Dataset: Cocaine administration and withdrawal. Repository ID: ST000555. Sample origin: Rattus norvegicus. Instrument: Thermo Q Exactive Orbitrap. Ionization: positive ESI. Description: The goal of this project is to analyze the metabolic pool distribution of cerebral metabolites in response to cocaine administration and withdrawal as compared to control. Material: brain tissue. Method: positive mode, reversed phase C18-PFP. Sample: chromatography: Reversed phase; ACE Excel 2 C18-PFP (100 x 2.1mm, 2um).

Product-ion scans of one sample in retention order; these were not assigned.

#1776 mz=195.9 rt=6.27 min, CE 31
164.0;1.000

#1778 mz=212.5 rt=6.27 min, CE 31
146.0;0.083 147.1;0.052 150.1;0.100 166.0;0.381 167.0;0.114 168.0;0.183 169.1;0.227 177.2;0.070 180.1;0.327 181.0;0.377 182.0;0.155 182.9;0.117 184.0;0.122 185.0;0.166 194.0;0.289 195.0;1.000 198.3;0.048 199.1;0.106

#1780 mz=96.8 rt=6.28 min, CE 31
55.2;0.203 65.2;0.045 68.1;0.446 69.2;0.998 79.2;1.000

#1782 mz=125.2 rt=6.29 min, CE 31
93.1;0.115 107.0;1.000 125.0;0.103

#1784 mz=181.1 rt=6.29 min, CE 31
133.2;0.354 134.1;0.585 135.1;0.163 149.0;1.000 152.1;0.030 162.1;0.043 163.1;0.042

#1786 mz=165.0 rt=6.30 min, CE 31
118.1;0.157 132.0;0.711 133.0;1.000 134.0;0.401 135.0;0.030 150.0;0.044

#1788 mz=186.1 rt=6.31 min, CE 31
110.1;0.900 111.1;0.099 126.1;0.217 139.1;0.172 140.1;0.140 141.0;0.119 142.0;0.114 143.0;0.205 149.3;0.098 153.2;0.150 154.0;0.862 157.1;0.227 158.1;0.119 159.1;0.103 167.1;1.000 168.2;0.518 169.0;0.655 170.1;0.166

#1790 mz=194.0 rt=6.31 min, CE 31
121.0;0.115 135.1;0.106 137.1;0.074 147.0;0.486 148.0;0.134 149.0;1.000 150.1;0.101 151.0;0.163 152.0;0.079 161.2;0.324 162.0;0.818 163.0;0.176 164.9;0.632 166.1;0.197 175.0;0.427 176.1;0.187 177.1;0.102 179.2;0.065

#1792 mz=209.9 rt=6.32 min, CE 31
139.1;0.111 163.1;0.056 164.0;0.088 165.0;0.029 166.1;0.033 167.1;0.144 176.9;0.107 177.9;1.000 179.0;0.042 180.0;0.092 181.1;0.039 182.0;0.089 191.0;0.096 192.1;0.102 193.1;0.030 195.1;0.021 195.8;0.023

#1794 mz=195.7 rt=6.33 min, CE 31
164.0;1.000

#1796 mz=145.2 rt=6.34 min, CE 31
84.3;0.027 85.1;0.266 98.3;0.041 99.2;0.226 101.0;0.034 102.0;0.034 127.0;1.000

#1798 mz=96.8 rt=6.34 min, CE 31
55.1;0.137 57.2;0.041 68.4;0.197 69.1;1.000 79.1;0.812 97.0;0.241
